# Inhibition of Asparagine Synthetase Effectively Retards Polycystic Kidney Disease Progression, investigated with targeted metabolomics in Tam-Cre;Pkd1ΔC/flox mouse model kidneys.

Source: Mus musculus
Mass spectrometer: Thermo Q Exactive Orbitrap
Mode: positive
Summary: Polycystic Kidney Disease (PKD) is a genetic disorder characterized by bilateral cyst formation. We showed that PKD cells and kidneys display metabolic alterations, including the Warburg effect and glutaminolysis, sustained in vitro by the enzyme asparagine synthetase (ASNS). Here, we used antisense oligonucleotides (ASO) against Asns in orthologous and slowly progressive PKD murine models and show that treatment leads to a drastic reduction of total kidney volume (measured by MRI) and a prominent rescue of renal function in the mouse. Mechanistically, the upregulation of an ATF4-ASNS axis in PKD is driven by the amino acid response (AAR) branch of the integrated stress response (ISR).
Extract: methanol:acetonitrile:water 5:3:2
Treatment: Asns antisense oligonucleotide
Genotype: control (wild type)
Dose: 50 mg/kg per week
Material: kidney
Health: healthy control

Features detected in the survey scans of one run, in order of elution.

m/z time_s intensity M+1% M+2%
94.045 111 2.0e5 - -
367.226 111 1.8e5 - -
216.123 111 1.7e5 - -
304.156 111 1.2e5 - -
232.191 111 8.7e4 - -
879.151 111 7.2e4 - -
172.006 111 6.3e4 - -
349.989 111 6.0e4 - -
321.131 112 8.3e5 19 -
299.149 112 7.7e5 14 -
68.993 112 1.6e5 - -
184.133 112 1.1e5 - -
337.105 112 7.9e4 - -
798.683 112 7.4e4 - -
202.144 112 7.2e4 - -
215.128 112 5.8e4 - -
379.212 112 4.2e5 21 -
165.076 112 4.1e5 - -
332.243 112 3.4e5 - -
166.106 112 3.3e5 - -
315.144 112 2.0e5 - -
135.081 112 1.9e5 - -
197.551 112 1.3e5 - -
169.086 112 1.0e5 - -
129.055 112 7.5e4 - -
297.133 112 6.9e4 - -
99.014 112 5.8e5 - -
77.999 112 2.4e5 - -
209.154 112 1.9e5 - -
172.133 112 1.3e5 - -
238.107 112 8.6e4 - -
143.107 112 5.5e4 - -
248.168 113 1.3e6 13 -
288.217 113 1.2e6 17 -
404.236 113 7.6e5 - -
425.215 113 6.8e5 25 -
315.137 113 3.3e5 38 -
486.227 113 3.0e5 27 -
112.528 113 2.8e5 - -
290.142 113 2.8e5 - -
400.269 113 2.7e5 - -
231.141 113 2.2e5 - -
441.246 113 1.6e5 - -
221.686 113 1.4e5 - -
398.163 113 9.7e4 - -
300.217 113 7.5e4 - -
107.020 113 6.7e4 - -
211.144 113 6.1e4 - -
419.264 113 5.6e4 - -
200.143 113 2.2e5 - -
282.910 113 1.6e5 - -
245.092 113 1.4e5 - -
170.060 113 1.2e5 - -
570.355 113 8.9e4 - -
116.524 113 7.7e4 - -
279.647 113 7.6e4 - -
367.238 113 7.4e4 - -
597.359 113 6.2e4 - -
174.112 113 5.2e5 - -
251.185 113 5.1e5 - -
218.139 113 3.1e5 - -
539.249 113 3.0e5 - -
287.129 113 1.7e5 - -
324.640 113 9.4e4 - -
287.135 113 9.3e4 - -
295.212 113 8.9e4 - -
287.146 113 7.6e4 - -
317.193 113 7.1e4 - -
200.128 113 6.7e4 - -
117.066 113 6.0e4 - -
129.091 113 6.0e4 - -
213.076 113 5.3e4 - -
288.633 113 6.5e5 23 -
273.167 113 5.9e5 15 -
329.159 113 4.6e5 - -
414.337 113 1.7e5 - -
286.635 113 1.4e5 - -
255.207 113 1.1e5 - -
547.299 113 9.0e4 - -
153.993 113 7.8e4 - -
116.053 113 7.5e4 - -
171.102 113 7.1e4 - -
284.911 113 7.0e4 - -
241.180 113 5.8e4 - -
321.069 113 5.8e4 - -
359.170 113 5.7e4 - -
542.322 114 7.2e5 26 -
284.058 114 3.4e5 - -
170.469 114 2.7e5 - -
402.285 114 2.4e5 - -
289.631 114 2.3e5 37 -
84.081 114 1.9e5 - -
120.026 114 1.0e5 - -
270.170 114 8.7e4 - -
262.147 114 7.6e4 - -
217.425 114 7.5e4 - -
302.886 114 7.2e4 - -
208.097 114 6.2e4 - -
200.996 114 5.7e4 - -
137.133 114 1.2e6 10 -
188.201 114 8.0e5 - -
114.073 114 5.6e5 - -
97.515 114 5.1e5 - -
127.112 114 3.5e5 - -
88.509 114 2.6e5 - -
303.058 114 2.6e5 - -
596.356 114 2.5e5 - -
361.222 114 2.1e5 - -
243.088 114 2.0e5 - -
195.993 114 1.9e5 - -
222.693 114 1.6e5 - -
81.070 114 1.6e5 - -
157.989 114 1.0e5 - -
286.058 114 9.0e4 - -
237.149 114 7.7e4 - -
383.204 114 6.8e4 - -
271.152 114 5.4e4 - -
109.023 114 7.3e5 - -
206.081 114 7.0e5 - -
316.145 114 6.3e5 26 -
99.014 114 5.2e5 - -
488.243 114 4.9e5 30 -
131.974 114 4.0e5 - -
131.049 114 3.4e5 - -
158.986 114 2.7e5 - -
216.159 114 2.6e5 - -
90.008 114 2.6e5 - -
302.233 114 2.5e5 - -
314.233 114 2.1e5 - -
97.065 114 2.0e5 - -
100.014 114 1.6e5 - -
111.969 114 1.2e5 - -
167.999 114 1.2e5 - -
238.141 114 1.1e5 - -
112.967 114 1.1e5 - -
186.113 114 1.0e5 - -
143.959 114 8.6e4 - -
201.112 114 7.9e4 - -
95.086 114 7.3e4 - -
334.186 114 6.3e4 - -
334.274 114 5.9e4 - -
574.259 114 5.8e4 - -
243.159 114 5.5e4 - -
524.371 114 1.5e6 31 7
218.121 114 7.2e5 - -
262.238 114 5.1e5 - -
202.217 114 4.1e5 - -
198.149 114 3.5e5 - -
358.259 114 2.4e5 24 -
310.162 114 1.6e5 34 -
300.641 114 1.0e5 - -
194.617 114 8.1e4 - -
227.164 114 7.3e4 - -
174.957 114 6.8e4 - -
69.070 114 5.8e4 - -
546.355 115 8.5e5 33 -
115.964 115 4.9e5 - -
482.324 115 3.6e5 28 -
98.014 115 3.5e5 - -
388.226 115 2.3e5 22 -
257.157 115 2.0e5 - -
152.995 115 1.4e5 - -
158.190 115 1.4e5 - -
339.142 115 1.0e5 - -
464.314 115 9.0e4 - -
125.096 115 8.0e4 - -
311.162 115 6.9e4 - -
128.107 115 6.9e4 - -
309.206 115 6.8e4 - -
343.648 115 6.4e4 - -
438.298 115 6.4e4 - -
182.985 115 1.6e6 - -
320.295 115 4.3e5 24 -
636.387 115 4.1e5 32 -
91.505 115 2.9e5 - -
261.127 115 2.5e5 - -
260.222 115 2.4e5 - -
244.227 115 2.2e5 - -
238.090 115 1.0e5 - -
267.156 115 1.0e5 - -
133.975 115 7.6e4 - -
453.785 115 6.7e4 - -
898.734 115 6.0e4 - -
119.030 115 5.5e4 - -
156.991 115 5.9e5 - -
494.812 115 5.3e5 - -
111.519 115 5.0e5 - -
186.981 115 3.2e5 - -
345.227 115 2.9e5 - -
117.960 115 2.1e5 - -
229.141 115 1.9e5 - -
512.822 115 1.4e5 - -
199.169 115 1.3e5 - -
322.165 115 1.3e5 - -
492.816 115 8.8e4 - -
535.838 115 7.1e4 - -
228.933 115 6.8e4 - -
253.143 115 6.0e4 - -
224.128 115 6.0e4 - -
527.296 115 5.7e4 - -
